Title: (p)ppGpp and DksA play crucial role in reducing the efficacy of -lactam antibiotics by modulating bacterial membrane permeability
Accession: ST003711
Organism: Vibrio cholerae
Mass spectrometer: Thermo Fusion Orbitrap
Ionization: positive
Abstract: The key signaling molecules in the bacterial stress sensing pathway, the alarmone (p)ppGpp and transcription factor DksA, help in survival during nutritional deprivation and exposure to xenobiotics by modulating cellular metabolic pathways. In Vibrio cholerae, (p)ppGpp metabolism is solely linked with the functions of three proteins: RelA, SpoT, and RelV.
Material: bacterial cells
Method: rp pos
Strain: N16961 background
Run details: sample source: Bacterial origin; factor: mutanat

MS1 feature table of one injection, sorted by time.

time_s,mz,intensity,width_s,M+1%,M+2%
510,783.438,9.4e3,11,93,-
510,467.594,9.3e3,7,-,-
510,197.115,8.5e3,71,-,-
510,249.110,7.3e3,23,-,-
510,372.319,6.7e3,18,-,-
510,117.102,5.4e3,19,-,-
510,181.987,4.9e3,14,-,-
510,449.360,4.5e3,9,-,-
511,180.051,2.5e4,44,-,-
511,159.982,8.9e3,112,-,-
511,503.266,8.1e3,7,-,-
511,455.131,7.6e3,9,-,-
511,143.959,6.8e3,51,-,-
511,116.053,6.6e3,19,-,-
511,158.013,4.5e3,21,-,-
511,265.253,4.4e3,9,-,-
513,996.835,3.2e4,5,109,-
513,383.264,2.9e4,9,-,-
513,868.436,1.9e4,23,-,-
513,317.136,9.1e3,9,-,-
513,181.122,8.6e3,59,-,-
513,243.099,6.7e3,11,-,-
513,284.267,6.2e3,32,-,-
513,199.133,5.8e3,32,-,-
513,88.084,5.0e3,16,-,-
513,177.993,4.3e3,11,-,-
515,471.126,1.9e4,7,-,-
515,251.125,1.2e4,16,-,-
515,235.095,9.7e3,30,-,-
515,117.989,8.8e3,209,-,-
515,257.078,8.4e3,7,-,-
515,70.981,6.5e3,53,-,-
515,221.116,6.4e3,37,-,-
515,235.131,5.3e3,11,-,-
515,308.862,5.0e3,11,-,-
515,163.988,4.9e3,11,-,-
515,86.060,4.7e3,21,-,-
515,175.133,4.6e3,21,-,-
515,84.045,4.2e3,12,-,-
517,175.075,1.4e4,5,-,-
